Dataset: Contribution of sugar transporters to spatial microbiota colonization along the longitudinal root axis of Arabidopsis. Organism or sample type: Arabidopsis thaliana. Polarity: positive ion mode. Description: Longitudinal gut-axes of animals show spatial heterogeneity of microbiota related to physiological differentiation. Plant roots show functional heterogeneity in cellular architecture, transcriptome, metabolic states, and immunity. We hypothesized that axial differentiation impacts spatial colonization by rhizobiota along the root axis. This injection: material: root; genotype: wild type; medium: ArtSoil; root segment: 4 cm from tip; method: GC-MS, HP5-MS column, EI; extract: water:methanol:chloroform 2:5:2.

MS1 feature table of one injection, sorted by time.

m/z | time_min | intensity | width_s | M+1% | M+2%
460.944 | 20.63 | 4.8e3 | 2 | 40 | 29
279.065 | 20.63 | 4.7e3 | 2 | - | -
339.032 | 20.63 | 4.7e3 | 2 | 34 | -
489.048 | 20.63 | 3.6e3 | 2 | - | -
534.962 | 20.63 | 3.1e3 | 2 | - | -
225.041 | 20.63 | 3.0e3 | 2 | 22 | -
268.989 | 20.63 | 3.0e3 | 2 | - | -
413.047 | 20.63 | 2.9e3 | 2 | - | -
207.155 | 20.63 | 2.6e3 | 4 | - | -
299.063 | 20.63 | 2.5e3 | 4 | - | -
359.057 | 20.63 | 2.4e3 | 2 | - | -
254.012 | 20.63 | 2.4e3 | 21 | - | -
400.978 | 20.63 | 1.2e4 | 2 | 40 | 29
326.962 | 20.63 | 1.0e4 | 2 | - | -
265.019 | 20.63 | 7.0e3 | 1 | - | -
327.961 | 20.63 | 3.4e3 | 3 | - | -
205.047 | 20.63 | 3.1e3 | 2 | - | -
458.964 | 20.63 | 2.9e3 | 2 | 45 | -
413.050 | 20.63 | 2.7e3 | 1 | - | -
145.081 | 20.63 | 2.4e3 | 2 | - | -
327.019 | 20.64 | 5.6e3 | 2 | - | -
217.092 | 20.64 | 6.9e3 | 2 | - | -
327.026 | 20.69 | 3.7e3 | 4 | - | -
133.015 | 20.70 | 3.6e3 | 2 | - | -
217.090 | 20.72 | 7.8e3 | 7 | - | -
133.017 | 20.73 | 3.5e3 | 2 | - | -
361.161 | 20.73 | 4.5e3 | 3 | 39 | 20
267.001 | 20.77 | 2.6e3 | 11 | - | -
327.018 | 20.78 | 3.9e3 | 6 | - | -
133.014 | 20.80 | 3.7e3 | 5 | - | -
342.008 | 20.81 | 2.5e3 | 1 | - | -
327.021 | 20.84 | 4.5e3 | 2 | 34 | -
133.015 | 20.84 | 4.1e3 | 2 | - | -
218.097 | 20.85 | 2.3e3 | 7 | - | -
312.114 | 20.89 | 2.3e3 | 2 | - | -
361.160 | 20.89 | 6.4e3 | 2 | 34 | 18
217.091 | 20.90 | 8.1e3 | 9 | - | -
209.024 | 20.91 | 4.1e3 | 2 | 20 | -
331.056 | 20.95 | 2.6e3 | 29 | - | -
271.112 | 20.96 | 2.5e3 | 3 | - | -
